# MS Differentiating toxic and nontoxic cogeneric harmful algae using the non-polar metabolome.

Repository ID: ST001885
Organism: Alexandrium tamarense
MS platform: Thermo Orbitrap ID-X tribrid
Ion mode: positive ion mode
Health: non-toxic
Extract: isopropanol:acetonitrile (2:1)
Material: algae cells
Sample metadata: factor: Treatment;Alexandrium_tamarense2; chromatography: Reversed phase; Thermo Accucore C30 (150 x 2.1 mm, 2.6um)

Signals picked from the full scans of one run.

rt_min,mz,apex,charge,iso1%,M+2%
2.80,675.462,1.3e6,1,42,-
2.80,610.468,1.2e6,1,39,-
2.80,610.577,9.7e5,1,49,-
2.80,697.444,9.4e5,-,-,-
2.80,794.557,8.8e5,1,57,-
2.80,524.504,8.5e5,-,-,-
2.80,657.452,8.4e5,1,41,-
2.80,766.510,7.7e5,-,-,-
2.80,622.504,7.5e5,-,-,-
2.81,437.399,1.2e6,1,24,-
2.81,806.557,1.1e6,1,72,-
2.81,367.336,8.7e5,-,-,-
2.81,680.510,8.3e5,1,69,-
2.81,680.619,7.6e5,-,-,-
2.81,698.447,6.9e5,-,-,-
2.82,554.514,1.3e6,1,39,-
2.82,498.452,1.0e6,-,-,-
2.82,596.561,8.1e5,-,-,-
2.82,666.603,7.5e5,1,49,-
2.83,568.530,1.4e6,1,29,-
2.84,741.470,7.1e5,-,-,-
2.85,700.536,1.8e6,1,34,-
2.85,706.526,8.7e5,1,51,-
2.86,774.516,4.8e6,1,45,-
2.86,982.558,3.7e6,1,38,-
2.86,868.651,2.0e6,1,57,16
2.86,784.573,1.1e6,1,45,-
2.86,652.457,8.0e5,-,-,-
2.86,866.672,7.1e5,-,-,-
2.87,902.614,3.5e6,-,-,-
2.87,848.625,1.8e6,1,51,-
2.87,1004.631,1.6e6,1,49,-
2.87,338.342,1.3e6,1,25,-
2.87,530.442,1.2e6,-,-,-
2.87,856.594,1.1e6,1,51,-
2.87,623.536,9.5e5,-,-,-
2.87,870.609,8.2e5,-,-,-
2.87,574.468,7.2e5,-,-,-
2.88,814.547,4.8e6,1,52,15
2.88,607.436,3.5e6,1,33,-
2.88,1559.952,2.6e6,1,105,64
2.88,333.242,2.5e6,1,22,-
2.88,813.527,1.6e6,1,40,-
2.88,718.526,1.1e6,1,50,-
2.88,340.357,8.9e5,-,-,-
2.88,1060.693,7.6e5,1,52,-
2.88,1046.678,7.2e5,-,-,-
2.88,853.623,6.7e5,-,-,-
2.89,769.489,1.2e6,1,59,-
2.89,688.536,9.2e5,1,44,-
2.89,635.467,8.1e5,-,-,-
2.89,654.473,6.7e5,1,38,-
2.89,720.520,3.3e6,1,50,13
2.89,756.541,3.1e6,1,50,11
2.89,744.541,3.0e6,1,59,-
2.89,988.599,2.2e6,1,58,-
2.89,841.579,1.6e6,1,71,-
2.89,742.477,1.3e6,1,37,-
2.89,594.473,8.5e5,-,-,-
2.90,437.483,4.7e6,1,34,-
2.90,850.560,3.7e6,1,41,30
2.90,612.483,2.8e6,1,50,7
2.90,696.520,2.8e6,1,58,-
2.90,903.618,2.6e6,-,-,-
2.90,840.641,1.2e6,1,65,-
2.90,467.409,1.2e6,1,29,-
2.90,173.448,1.1e6,-,-,-
2.90,642.473,1.0e6,1,38,-
2.90,852.620,9.8e5,-,-,-
2.90,528.499,8.4e5,1,35,-
2.90,637.487,7.6e5,-,-,-
2.90,930.540,7.4e5,-,-,-
2.91,718.504,2.0e6,1,56,-
2.91,636.483,9.9e5,-,-,-
2.92,654.494,1.1e6,1,46,-
2.92,701.477,8.1e5,1,47,-
2.93,780.493,1.2e6,1,41,-
2.93,596.489,1.1e6,1,35,-
2.93,561.451,9.3e5,1,48,-
2.94,772.573,8.1e5,1,62,-
2.94,682.598,7.7e5,-,-,-
2.94,624.520,7.6e5,-,-,-
2.95,437.435,2.0e6,1,34,-
2.95,915.646,1.4e6,1,66,-
2.96,737.761,4.4e6,1,50,10
2.96,958.698,1.7e6,1,62,21
2.97,470.504,4.5e6,1,33,-
2.97,796.615,2.8e6,1,38,-
2.97,454.462,1.6e6,1,35,-
2.97,482.493,1.2e6,1,20,-
2.97,825.584,9.7e5,1,47,-
2.97,391.366,8.7e5,-,-,-
2.97,626.572,7.5e5,-,-,-
2.97,699.460,7.1e5,-,-,-
2.97,414.442,7.0e5,-,-,-
2.98,846.609,4.0e6,1,57,-
2.98,793.486,2.2e6,1,56,-
2.98,552.535,9.3e5,1,42,-
2.98,855.594,8.6e5,-,-,-
2.99,594.582,1.7e6,1,33,-
2.99,767.486,1.4e6,1,46,-
2.99,568.530,1.3e6,1,41,-
2.99,608.598,1.1e6,1,50,-
2.99,800.531,7.0e5,-,-,-
3.00,524.504,1.6e6,1,50,-
3.00,815.615,1.4e6,1,58,-
3.00,507.477,9.4e5,-,-,-
3.00,677.478,8.4e5,1,39,-
3.00,780.518,7.8e5,1,34,-
3.00,722.536,7.5e5,1,52,-
3.00,770.557,4.7e6,1,51,-
3.00,790.562,1.3e6,1,51,-
3.00,774.567,1.0e6,1,59,-
3.00,467.409,9.4e5,-,-,-
3.00,885.607,9.0e5,-,-,-
3.00,721.523,8.5e5,-,-,-
3.00,752.567,8.3e5,-,-,-
3.01,574.468,4.3e6,1,49,-
3.01,840.562,3.0e6,1,60,-
3.01,1607.028,2.7e6,1,86,54
3.01,621.473,2.6e6,1,38,-
3.01,1007.860,1.5e6,1,48,-
3.01,589.446,1.4e6,1,48,-
3.01,633.451,1.2e6,1,39,-
3.01,831.618,1.1e6,-,-,-
3.01,639.483,8.9e5,1,39,-
3.01,664.515,8.3e5,1,60,-
3.01,706.719,8.2e5,1,46,-
3.01,1611.983,8.2e5,1,91,65
3.01,624.593,7.4e5,1,51,-
3.01,537.488,7.0e5,-,-,-
3.02,771.588,3.8e6,1,55,16
3.02,661.465,3.0e6,1,39,14
3.02,801.553,2.6e6,1,49,19
3.02,714.531,1.1e6,1,48,-
3.02,577.446,1.0e6,1,47,-
3.02,683.521,7.3e5,-,-,-
3.03,662.499,3.5e6,1,50,10
3.03,752.588,3.2e6,1,44,8
3.03,736.573,1.3e6,1,54,-
3.03,824.531,8.8e5,1,39,-
3.03,770.614,8.1e5,-,-,-
3.03,751.491,7.5e5,-,-,-
3.03,712.572,7.5e5,1,41,-
3.03,622.504,7.2e5,-,-,-
3.04,828.599,2.8e6,1,51,-
3.04,884.604,1.2e6,-,-,-
3.04,324.326,1.0e6,-,-,-
3.05,744.520,3.2e6,1,54,11
3.05,772.551,1.2e6,1,41,-
3.05,756.493,1.0e6,1,49,-
3.05,727.493,8.7e5,-,-,-
3.05,752.494,6.9e5,-,-,-
3.06,978.615,4.5e6,1,54,21
3.06,802.583,3.0e6,1,60,18
3.07,749.475,8.2e5,1,65,-
3.08,737.472,1.1e6,1,27,28
3.08,674.536,7.2e5,1,49,-
3.09,758.557,1.9e6,1,46,-
3.09,1066.652,1.1e6,1,67,-
3.09,742.583,8.5e5,1,66,-
3.09,752.604,7.5e5,1,50,-
3.10,682.525,2.1e6,1,44,-
3.10,338.342,1.3e6,-,-,-
3.10,868.570,1.2e6,1,49,-
3.10,751.491,1.2e6,-,-,-
3.10,651.460,1.1e6,1,53,-
3.10,822.609,1.1e6,1,45,-
3.10,793.486,9.6e5,1,55,-
3.10,468.441,7.3e5,-,-,-
3.11,724.534,3.1e6,1,42,-
3.11,708.562,2.7e6,1,42,28
3.11,646.504,2.5e6,-,-,-
3.11,667.455,1.0e6,1,43,-
3.11,451.415,1.0e6,-,-,-
3.11,713.518,1.0e6,1,39,-
3.11,538.519,8.6e5,-,-,-
3.11,649.444,7.7e5,1,59,-
3.11,644.489,1.3e6,1,38,-
3.11,627.462,1.2e6,1,39,-
3.11,481.425,9.3e5,-,-,-
3.11,857.610,9.2e5,1,59,-
3.12,1611.059,4.5e6,1,122,68
3.12,842.578,4.4e6,1,50,13
3.12,1616.015,2.0e6,1,116,56
3.12,635.467,1.9e6,1,45,-
3.12,860.625,1.2e6,1,66,-
3.12,333.242,1.0e6,-,-,-
3.12,764.546,9.4e5,1,47,-
3.12,692.489,8.5e5,1,71,-
3.12,173.449,8.3e5,-,-,-
3.12,774.610,8.3e5,1,63,-
3.12,898.640,6.9e5,-,-,-
3.12,760.573,6.7e5,1,49,-
3.13,670.468,2.7e6,1,41,-
3.13,1439.022,1.6e6,1,87,42
3.13,740.546,1.3e6,1,47,-
3.13,647.508,1.1e6,-,-,-
3.13,690.530,1.0e6,-,-,-
3.13,419.316,8.8e5,-,-,-
3.13,840.543,8.6e5,-,-,-
3.13,885.628,7.1e5,-,-,-
3.14,826.546,1.7e6,1,62,-
3.14,884.625,7.5e5,-,-,-
3.14,852.575,7.2e5,1,60,-
3.15,610.447,4.2e6,1,40,-
3.15,696.520,1.1e6,-,-,-
3.15,1579.021,8.5e5,1,84,-
3.15,832.524,7.0e5,-,-,-
3.16,832.593,3.9e6,1,56,16
3.16,760.513,8.7e5,-,-,-
3.17,686.557,3.5e6,1,43,-
3.17,624.483,1.5e6,1,42,-
3.17,730.583,8.7e5,1,41,-
3.17,876.656,8.0e5,1,70,-
3.17,682.504,7.2e5,-,-,-
3.17,842.614,6.9e5,-,-,-
3.18,838.546,4.0e6,1,64,18
3.18,605.420,1.8e6,1,58,-
3.18,1386.921,9.5e5,1,77,-
3.18,652.515,8.2e5,-,-,-
3.19,870.588,4.6e6,1,65,-
3.19,331.227,2.0e6,1,22,-
3.19,582.546,1.9e6,1,48,-
3.19,638.499,1.7e6,1,48,-
3.19,787.464,1.4e6,1,38,-
3.19,598.447,1.3e6,1,44,-
3.19,652.624,6.7e5,1,56,-
3.19,976.664,6.6e5,1,58,-
3.20,844.630,4.9e6,1,45,-
3.20,888.635,4.4e6,1,72,19
3.20,841.579,2.3e6,-,-,-
3.20,664.536,2.2e6,1,39,29
3.20,714.531,1.3e6,1,48,19
3.20,798.588,1.3e6,1,68,-
3.20,812.604,1.3e6,1,67,-
3.20,818.578,1.2e6,1,46,-
3.20,552.535,1.2e6,-,-,-
3.20,642.473,1.1e6,1,44,-
3.20,797.556,9.6e5,1,74,79
3.20,620.489,8.8e5,1,47,-
3.20,610.577,8.4e5,1,40,-
3.20,652.588,7.3e5,-,-,-
3.20,576.484,6.9e5,-,-,-
3.20,465.430,6.8e5,-,-,-
3.21,795.502,4.9e6,1,44,13
3.21,611.467,1.1e6,-,-,-
3.21,738.515,9.3e5,-,-,-
3.21,670.504,7.7e5,1,46,-
3.21,706.504,7.0e5,1,53,-
3.22,954.615,8.5e5,1,80,-
3.23,770.557,1.7e6,-,-,-
3.23,1021.592,1.1e6,1,99,-
3.23,728.567,3.4e6,1,43,13
3.24,1744.200,2.9e6,1,104,87
3.24,1116.668,6.9e5,-,-,-
3.25,904.599,1.5e6,-,-,-
3.25,856.558,1.4e6,1,52,-
3.25,771.560,9.5e5,-,-,-
3.25,784.557,7.6e5,-,-,-
3.26,838.619,8.5e5,1,65,-
3.27,788.604,2.8e6,1,41,13
3.27,729.599,1.6e6,1,55,-
3.28,1644.169,1.6e6,1,105,78
3.28,858.540,1.3e6,1,59,-
3.28,884.624,1.3e6,1,68,-
3.28,297.279,1.1e6,-,-,-
3.28,810.528,1.0e6,1,36,-
3.28,716.546,9.8e5,1,63,-
3.28,712.515,7.8e5,-,-,-
3.29,674.520,1.6e6,1,51,-
3.29,653.441,1.1e6,1,42,-
3.30,1544.138,2.5e6,1,110,59
3.30,868.673,7.5e5,-,-,-
3.31,612.462,3.5e6,1,48,7
3.31,1425.007,3.0e6,1,87,37
3.31,746.557,1.4e6,1,43,-
3.31,620.510,1.3e6,-,-,-
3.32,740.546,2.4e6,1,54,-
3.32,845.518,1.5e6,1,59,-
3.32,1400.983,1.0e6,1,110,40
3.32,173.449,9.8e5,-,-,-
3.32,808.524,9.7e5,1,28,-
3.32,589.425,7.5e5,-,-,-
3.33,640.515,3.6e6,1,48,-
3.33,716.567,3.1e6,1,42,9
3.33,607.436,2.6e6,1,37,-
3.33,465.514,2.5e6,1,29,-
3.33,333.242,1.9e6,-,-,-
3.33,698.499,1.7e6,1,42,-
3.33,600.462,1.3e6,1,47,-
3.33,855.594,9.3e5,-,-,-
3.33,754.562,8.8e5,1,71,-
3.33,662.499,8.3e5,-,-,-
3.33,574.447,8.1e5,1,45,-
3.33,594.473,6.9e5,-,-,-
3.34,804.599,1.2e6,-,-,-
3.34,1235.847,1.0e6,1,84,-
3.34,636.520,7.8e5,1,61,-
3.34,652.494,3.8e6,1,46,-
3.34,740.531,1.8e6,1,53,-
3.34,366.373,1.2e6,-,-,-
3.34,636.462,1.1e6,1,55,-
3.35,816.562,4.8e6,1,39,12
3.35,736.513,2.9e6,1,34,-
3.35,684.541,1.5e6,1,49,-
3.35,708.520,1.3e6,1,48,-
3.35,762.531,1.3e6,1,62,-
3.35,712.572,1.3e6,1,41,-
3.35,664.515,9.4e5,-,-,-
3.35,645.470,7.4e5,-,-,-
3.36,831.618,3.7e6,1,29,-
3.36,492.405,3.4e6,1,33,-
3.36,534.452,3.0e6,1,34,-
3.36,754.620,1.0e6,1,54,-
3.36,821.518,9.5e5,1,39,-
3.36,768.635,7.7e5,-,-,-
3.36,652.551,7.2e5,1,55,-
3.37,903.667,2.5e6,1,59,23
3.37,469.329,1.6e6,1,37,-
3.37,824.646,1.5e6,1,54,-
3.37,624.520,1.4e6,1,36,-
3.37,548.467,1.4e6,1,54,-
3.37,589.483,1.3e6,1,39,-
3.37,836.604,7.4e5,1,56,-
3.37,536.588,6.8e5,-,-,-
3.38,590.445,2.2e6,1,30,-
3.38,629.475,1.1e6,1,36,-
3.41,419.397,2.7e6,1,28,-
3.41,815.805,2.0e6,1,44,-
3.41,470.504,2.0e6,1,28,-
3.41,865.737,1.3e6,1,52,-
3.42,442.473,2.5e6,1,28,-
3.42,441.453,1.7e6,1,24,-
3.42,859.539,1.5e6,1,60,-
3.42,748.572,6.7e5,1,60,-
3.43,787.693,9.4e5,1,62,-
3.43,863.599,8.7e5,1,80,-
3.43,574.447,7.8e5,1,39,-
3.43,698.536,7.4e5,1,55,-
3.43,880.928,7.2e5,1,72,-
3.45,616.461,2.1e6,1,38,-
3.45,627.460,1.0e6,1,40,-
3.45,762.565,6.9e5,1,67,-
3.45,576.483,6.7e5,-,-,-
3.45,496.509,8.8e5,1,37,-
3.45,746.536,8.7e5,-,-,-
3.45,954.703,8.6e5,1,67,-
3.45,603.460,7.9e5,1,53,-
3.45,1256.736,7.5e5,1,84,50
3.46,631.433,2.2e6,1,31,-
3.46,780.620,2.1e6,1,46,9
3.46,650.535,1.3e6,1,42,-
3.46,857.625,1.1e6,1,52,-
3.46,566.551,9.7e5,1,43,-
3.46,642.473,8.8e5,1,35,-
3.46,596.561,8.0e5,-,-,-
3.46,814.618,7.8e5,-,-,-
3.46,871.533,7.4e5,-,-,-
3.46,695.486,7.2e5,1,55,-
3.46,479.482,6.7e5,-,-,-
3.47,866.578,4.3e6,1,58,16
3.47,824.604,4.0e6,1,59,14
3.47,760.572,1.3e6,1,46,-
3.47,698.557,8.3e5,1,44,-
3.47,853.579,8.2e5,-,-,-
3.48,654.509,2.5e6,1,50,-
3.48,837.584,2.4e6,1,56,-
3.48,856.630,2.0e6,1,47,14
3.48,605.477,1.7e6,1,30,-
3.48,871.641,1.6e6,1,58,-
3.48,609.451,1.4e6,1,40,-
3.48,718.562,1.3e6,-,-,-
3.49,598.504,2.4e6,1,39,-
3.49,572.467,2.0e6,1,46,-
3.49,943.662,1.5e6,1,44,-
3.49,581.478,1.5e6,1,39,-
3.49,563.467,1.0e6,1,30,-
3.49,648.520,1.0e6,1,59,-
3.49,1392.968,8.1e5,1,71,38
3.50,678.509,4.8e6,1,53,11
3.50,638.478,4.5e6,1,41,12
3.50,1551.014,2.4e6,1,86,40
3.50,744.520,2.0e6,1,53,16
3.50,633.451,1.7e6,1,44,-
3.50,655.433,1.5e6,1,43,15
3.50,1568.041,1.3e6,1,93,49
3.50,812.556,1.1e6,1,46,-
3.50,620.489,9.2e5,1,42,-
3.51,1585.067,2.6e6,1,119,53
3.51,789.479,2.5e6,1,41,8
3.51,718.562,1.3e6,1,54,-
3.51,1416.969,1.2e6,1,92,38
3.51,734.536,1.2e6,1,43,-
3.51,835.568,9.5e5,1,57,-
3.51,672.520,8.9e5,1,54,-
3.51,647.508,8.6e5,-,-,-
3.51,642.530,8.2e5,-,-,-
3.51,313.274,7.5e5,-,-,-
3.51,1585.568,7.4e5,1,123,-
